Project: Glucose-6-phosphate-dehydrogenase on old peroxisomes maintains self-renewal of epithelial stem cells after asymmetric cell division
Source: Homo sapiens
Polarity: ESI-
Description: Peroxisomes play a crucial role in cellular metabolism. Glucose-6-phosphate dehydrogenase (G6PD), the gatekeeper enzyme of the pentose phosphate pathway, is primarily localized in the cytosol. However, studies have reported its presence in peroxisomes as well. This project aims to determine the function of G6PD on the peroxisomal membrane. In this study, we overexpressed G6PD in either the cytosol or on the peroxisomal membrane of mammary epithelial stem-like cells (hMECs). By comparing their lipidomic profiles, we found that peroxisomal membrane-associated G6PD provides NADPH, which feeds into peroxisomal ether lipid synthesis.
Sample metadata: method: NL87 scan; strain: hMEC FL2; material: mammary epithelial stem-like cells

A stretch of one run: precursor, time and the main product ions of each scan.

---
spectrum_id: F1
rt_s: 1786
data:
  716.5000: 96
  756.2000: 95
  761.3000: 95
  776.5000: 96
  782.9000: 96
  789.4000: 96
  793.0000: 95
  798.4000: 95
  802.3000: 96
  806.0000: 95
  815.1000: 95
  821.4000: 96
  828.0000: 95
  831.8000: 95
  838.1000: 95
  850.9000: 96
  861.2000: 96
  877.8000: 95
  890.6000: 96
  891.7000: 100

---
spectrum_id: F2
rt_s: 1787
data:
  701.8000: 100
  705.4000: 99
  707.9000: 100
  714.5000: 99
  718.3000: 100
  722.1000: 99
  737.5000: 99
  743.9000: 99
  754.0000: 99
  760.5000: 99
  787.2000: 99
  793.8000: 99
  806.4000: 99
  810.3000: 99
  829.4000: 100
  852.5000: 99
  860.1000: 99
  875.5000: 100
  882.1000: 99
  899.6000: 99

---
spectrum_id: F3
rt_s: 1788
data:
  712.6000: 100
  726.7000: 100
  730.3000: 100
  758.6000: 100
  759.7000: 99
  781.7000: 100
  785.6000: 100
  798.1000: 99
  811.1000: 100
  821.2000: 100
  834.1000: 99
  835.1000: 100
  848.1000: 100
  850.6000: 100
  877.5000: 99
  890.1000: 100
  891.2000: 100
  896.6000: 100
  913.1000: 100
  919.6000: 99

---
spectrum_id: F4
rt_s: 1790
data:
  708.1000: 80
  714.7000: 80
  718.3000: 80
  727.4000: 80
  750.3000: 80
  760.7000: 100
  781.0000: 80
  806.7000: 80
  810.4000: 80
  812.7000: 89
  819.5000: 80
  823.2000: 80
  846.1000: 80
  852.7000: 80
  859.0000: 80
  865.3000: 80
  871.9000: 80
  883.1000: 80
  911.4000: 80
  915.2000: 80

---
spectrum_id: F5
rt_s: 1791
data:
  714.0000: 100
  719.8000: 93
  722.4000: 93
  728.8000: 93
  742.9000: 93
  745.5000: 93
  751.9000: 93
  765.8000: 93
  774.9000: 93
  788.9000: 93
  818.4000: 93
  827.4000: 93
  835.0000: 93
  844.0000: 93
  864.5000: 93
  867.1000: 93
  879.9000: 93
  881.0000: 93
  890.3000: 93
  896.5000: 93

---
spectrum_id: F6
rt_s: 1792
data:
  704.0000: 99
  705.0000: 99
  710.5000: 99
  720.5000: 99
  744.7000: 99
  747.5000: 99
  756.5000: 99
  777.0000: 100
  780.6000: 99
  806.4000: 99
  810.1000: 99
  819.0000: 99
  826.7000: 99
  829.1000: 99
  839.6000: 99
  852.4000: 99
  858.6000: 99
  865.1000: 100
  882.8000: 99
  914.9000: 100

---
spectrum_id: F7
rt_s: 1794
data:
  713.2000: 99
  722.5000: 99
  739.1000: 100
  759.3000: 99
  781.2000: 100
  787.7000: 100
  818.2000: 99
  827.1000: 99
  828.3000: 99
  831.1000: 99
  837.3000: 99
  851.3000: 99
  864.2000: 100
  877.1000: 99
  880.7000: 100
  896.2000: 100
  902.8000: 99
  906.6000: 99
  912.8000: 99
  919.3000: 99

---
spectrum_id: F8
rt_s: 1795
data:
  703.7000: 99
  730.6000: 100
  734.3000: 100
  736.9000: 100
  753.4000: 100
  759.7000: 99
  766.3000: 100
  780.2000: 100
  789.4000: 99
  790.3000: 99
  791.8000: 100
  799.5000: 99
  812.2000: 100
  868.6000: 100
  874.8000: 99
  881.5000: 99
  887.9000: 99
  910.8000: 99
  914.7000: 100
  918.4000: 99

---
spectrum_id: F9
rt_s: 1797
data:
  703.0000: 99
  705.9000: 99
  709.5000: 99
  715.9000: 99
  719.6000: 99
  723.8000: 100
  726.1000: 100
  747.9000: 99
  768.5000: 99
  837.3000: 99
  841.0000: 99
  847.4000: 99
  863.0000: 99
  864.0000: 99
  879.5000: 100
  889.8000: 100
  896.1000: 99
  907.9000: 99
  910.0000: 99
  919.0000: 100

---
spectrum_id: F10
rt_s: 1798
data:
  710.2000: 85
  733.3000: 85
  743.6000: 85
  756.3000: 85
  769.2000: 85
  780.4000: 85
  786.8000: 85
  793.3000: 85
  803.4000: 85
  806.1000: 86
  819.0000: 85
  825.3000: 85
  831.8000: 85
  839.3000: 84
  841.8000: 85
  848.3000: 85
  852.1000: 85
  886.6000: 100
  894.2000: 85
  901.8000: 85

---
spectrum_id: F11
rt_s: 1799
data:
  702.4000: 99
  750.8000: 99
  761.1000: 99
  762.1000: 99
  764.9000: 99
  784.0000: 99
  787.7000: 99
  794.3000: 99
  800.4000: 99
  801.6000: 99
  807.0000: 99
  827.2000: 99
  829.9000: 99
  860.4000: 99
  873.3000: 99
  875.9000: 99
  893.5000: 100
  902.8000: 99
  906.4000: 99
  919.3000: 100

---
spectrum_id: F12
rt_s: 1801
data:
  707.0000: 99
  723.6000: 99
  727.3000: 100
  736.3000: 99
  742.8000: 100
  756.8000: 100
  769.6000: 99
  772.2000: 99
  790.0000: 99
  795.2000: 100
  802.8000: 99
  815.7000: 100
  834.8000: 100
  848.7000: 99
  858.9000: 99
  874.4000: 100
  875.4000: 100
  897.4000: 100
  903.7000: 99
  913.9000: 100
